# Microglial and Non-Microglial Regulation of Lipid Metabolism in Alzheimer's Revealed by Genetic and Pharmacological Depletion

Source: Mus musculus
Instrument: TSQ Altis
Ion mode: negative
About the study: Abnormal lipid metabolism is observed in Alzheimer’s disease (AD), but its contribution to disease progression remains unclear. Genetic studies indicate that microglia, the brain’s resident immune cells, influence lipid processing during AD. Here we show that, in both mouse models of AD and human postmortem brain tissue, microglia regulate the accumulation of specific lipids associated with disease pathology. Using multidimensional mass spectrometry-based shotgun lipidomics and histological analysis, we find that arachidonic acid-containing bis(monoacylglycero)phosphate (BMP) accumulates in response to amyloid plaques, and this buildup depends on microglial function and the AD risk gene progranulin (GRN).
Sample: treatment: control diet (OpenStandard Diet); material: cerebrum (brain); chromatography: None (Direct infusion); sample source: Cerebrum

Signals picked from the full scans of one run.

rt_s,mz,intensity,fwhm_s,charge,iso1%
14,694.7,1.6e4,8,-,-
14,962.2,1.5e4,17,-,-
14,912.2,1.5e4,16,-,-
14,946.8,1.5e4,12,-,-
14,979.1,1.8e4,4,-,-
14,698.3,1.7e4,4,-,-
14,797.0,1.6e4,6,-,-
14,654.4,1.6e4,9,-,-
14,642.2,1.5e4,4,-,-
14,713.1,1.2e4,9,-,-
14,872.4,1.2e4,6,-,-
14,634.4,1.0e4,3,-,-
15,838.2,3.5e4,5,-,-
15,952.4,2.5e4,9,-,-
15,657.4,2.5e4,5,-,-
15,939.1,1.9e4,6,-,-
15,810.0,1.8e4,5,-,-
15,929.8,1.8e4,3,-,-
15,922.1,1.6e4,6,-,-
15,701.3,1.6e4,14,-,-
15,697.9,1.1e4,6,-,-
15,661.5,1.0e4,6,-,-
16,760.8,2.5e4,6,-,-
16,919.4,2.1e4,7,-,-
16,933.6,2.0e4,14,-,-
16,752.2,2.0e4,10,1,58
16,995.2,1.8e4,13,-,-
16,730.3,1.8e4,6,-,-
16,954.2,1.8e4,5,-,-
16,984.2,1.3e4,9,-,-
17,728.3,3.1e4,3,1,37
17,966.7,2.9e4,6,-,-
17,601.6,2.4e4,10,-,-
17,956.9,2.1e4,7,-,-
17,968.4,1.9e4,6,-,-
17,976.3,1.9e4,6,-,-
17,920.8,1.6e4,5,-,-
18,998.5,3.1e4,3,-,-
18,907.8,2.9e4,7,-,-
18,826.4,2.7e4,6,-,-
18,909.2,2.6e4,3,-,-
18,609.3,2.3e4,3,-,-
18,996.2,2.2e4,9,-,-
18,900.0,1.6e4,6,-,-
18,921.5,3.4e4,11,-,-
18,893.4,3.0e4,13,-,-
18,953.5,2.5e4,4,-,-
18,983.8,2.5e4,10,-,-
18,662.5,2.3e4,7,-,-
18,786.1,2.0e4,10,-,-
18,972.6,1.7e4,3,-,-
19,821.7,5.4e4,5,-,-
19,907.5,4.7e4,33,-,-
19,758.1,3.3e4,6,-,-
19,770.4,3.1e4,6,-,-
19,955.7,2.9e4,4,-,-
19,872.7,2.8e4,6,-,-
19,621.2,2.8e4,6,-,-
19,676.1,2.5e4,4,-,-
19,943.3,2.2e4,6,-,-
19,975.6,1.9e4,10,-,-
20,720.6,6.4e4,7,-,-
20,858.6,5.2e4,6,-,-
20,786.5,4.9e4,10,-,-
20,736.4,4.5e4,5,-,-
20,945.6,3.6e4,8,-,-
20,719.6,3.5e4,4,-,-
20,931.5,3.4e4,4,-,-
20,882.0,3.3e4,6,-,-
20,925.5,3.1e4,13,-,-
20,634.4,3.0e4,25,-,-
20,801.2,2.8e4,7,-,-
20,831.8,2.8e4,4,-,-
20,652.6,2.5e4,3,-,-
20,935.5,2.1e4,24,-,-
20,682.2,1.9e4,8,-,-
20,992.9,1.9e4,12,-,-
20,930.7,1.7e4,13,-,-
21,647.6,4.6e4,12,-,-
21,819.6,4.1e4,10,-,-
21,829.5,3.7e4,26,-,-
21,875.6,3.6e4,12,-,-
21,649.4,3.3e4,6,-,-
21,669.4,3.3e4,20,-,-
21,851.5,3.0e4,9,-,-
21,948.9,2.8e4,23,1,60
21,609.5,2.8e4,6,-,-
21,602.5,2.7e4,13,-,-
21,879.1,2.7e4,10,-,-
21,967.9,2.2e4,8,-,-
21,994.2,2.1e4,8,-,-
22,975.2,3.2e4,6,-,-
22,974.5,3.1e4,7,-,-
22,691.4,3.0e4,13,-,-
22,926.4,2.9e4,3,-,-
22,924.5,2.9e4,14,-,-
22,620.3,2.8e4,7,-,-
22,984.5,2.5e4,15,-,-
22,932.8,2.4e4,11,1,53
22,927.8,2.1e4,12,-,-
